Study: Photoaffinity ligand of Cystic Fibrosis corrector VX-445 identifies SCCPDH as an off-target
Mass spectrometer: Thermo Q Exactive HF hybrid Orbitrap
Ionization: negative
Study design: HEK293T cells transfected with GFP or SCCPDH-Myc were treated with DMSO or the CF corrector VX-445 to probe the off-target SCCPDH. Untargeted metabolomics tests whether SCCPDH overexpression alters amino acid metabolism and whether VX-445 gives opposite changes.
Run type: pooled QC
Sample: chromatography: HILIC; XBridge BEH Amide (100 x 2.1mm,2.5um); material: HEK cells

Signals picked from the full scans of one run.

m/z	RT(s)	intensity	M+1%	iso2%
132.867	2	8.4e5	-	-
102.948	2	3.3e5	-	-
116.928	2	2.4e5	-	-
146.938	2	1.5e6	-	-
106.040	2	6.6e5	-	-
482.789	2	2.1e5	-	-
190.928	2	2.2e6	3	-
336.859	2	9.1e5	9	12
386.842	2	1.8e5	-	-
132.867	15	3.5e5	-	-
112.985	15	3.2e5	-	-
132.867	17	3.3e5	-	-
106.041	19	2.5e5	-	-
116.928	20	3.2e5	-	-
112.985	26	3.2e5	-	-
112.985	30	3.0e5	-	-
100.933	32	2.0e5	-	-
106.041	32	1.7e5	-	-
116.928	32	3.9e5	-	-
116.928	36	3.8e5	-	-
106.041	39	2.9e5	-	-
112.985	48	3.2e5	-	-
116.928	48	3.1e5	-	-
106.041	57	2.0e5	-	-
112.985	58	3.2e5	-	-
106.041	59	2.3e5	-	-
106.041	65	1.7e5	6	-
112.985	65	3.3e5	-	-
116.928	73	2.6e5	-	-
165.040	74	1.8e6	4	6
149.009	74	3.7e5	-	-
166.040	74	1.8e5	-	-
91.022	74	3.2e5	-	-
375.053	74	2.1e5	14	-
313.079	74	1.3e6	-	-
87.003	74	7.1e5	-	-
314.078	74	2.7e5	-	-
86.007	74	1.8e5	-	-
315.075	74	1.8e5	15	-
239.060	75	1.9e6	-	-
371.066	75	2.4e5	28	13
241.057	75	2.0e5	-	-
223.028	76	8.7e5	-	-
447.064	76	3.7e5	38	23
240.058	76	2.6e5	9	-
265.148	76	2.3e5	12	-
373.045	76	4.7e5	27	14
297.047	76	4.5e5	-	-
325.184	76	5.0e5	21	5
339.200	76	2.9e5	23	-
106.041	78	2.1e7	-	-
145.051	78	9.0e5	-	-
90.010	78	8.9e5	-	-
120.056	78	7.5e5	-	-
92.025	78	6.3e5	-	-
132.056	78	5.3e5	-	-
136.051	78	3.7e5	-	-
148.051	78	3.5e5	-	-
134.035	78	3.1e5	-	-
95.025	78	2.5e5	-	-
107.025	78	2.3e5	-	-
110.035	78	1.3e6	-	-
109.040	78	9.0e5	-	-
124.051	78	2.5e5	-	-
311.169	80	5.4e5	18	5
297.153	80	2.6e5	16	-
223.028	81	4.5e5	-	-
299.027	81	4.4e5	-	-
173.118	83	3.7e5	10	-
242.176	83	4.2e5	-	-
106.041	85	1.8e5	-	-
187.097	85	2.2e5	11	-
225.008	91	6.6e5	-	-
112.985	93	1.6e6	3	-
106.041	103	1.9e5	-	-
106.041	104	4.1e5	-	-
245.093	109	4.2e6	11	5
491.195	109	2.8e5	-	-
244.087	109	2.5e5	-	-
129.055	118	2.0e5	-	-
117.019	118	3.8e6	5	1
73.029	118	2.8e5	-	-
132.867	119	1.8e5	-	-
106.040	120	2.7e5	-	-
187.861	120	2.0e5	-	-
241.899	123	3.0e6	-	-
245.895	123	2.0e6	4	14
240.902	123	4.0e5	-	-
112.985	123	2.3e5	-	-
103.920	123	2.0e5	-	-
243.899	123	5.2e6	-	-
146.965	123	6.0e5	-	-
195.906	123	4.8e5	-	-
239.904	123	2.0e5	-	-
129.055	123	4.4e5	-	-
214.880	125	6.7e5	-	-
216.876	125	2.1e5	-	-
106.041	127	2.4e5	-	-
187.861	127	2.3e5	-	-
112.985	130	3.3e5	-	-
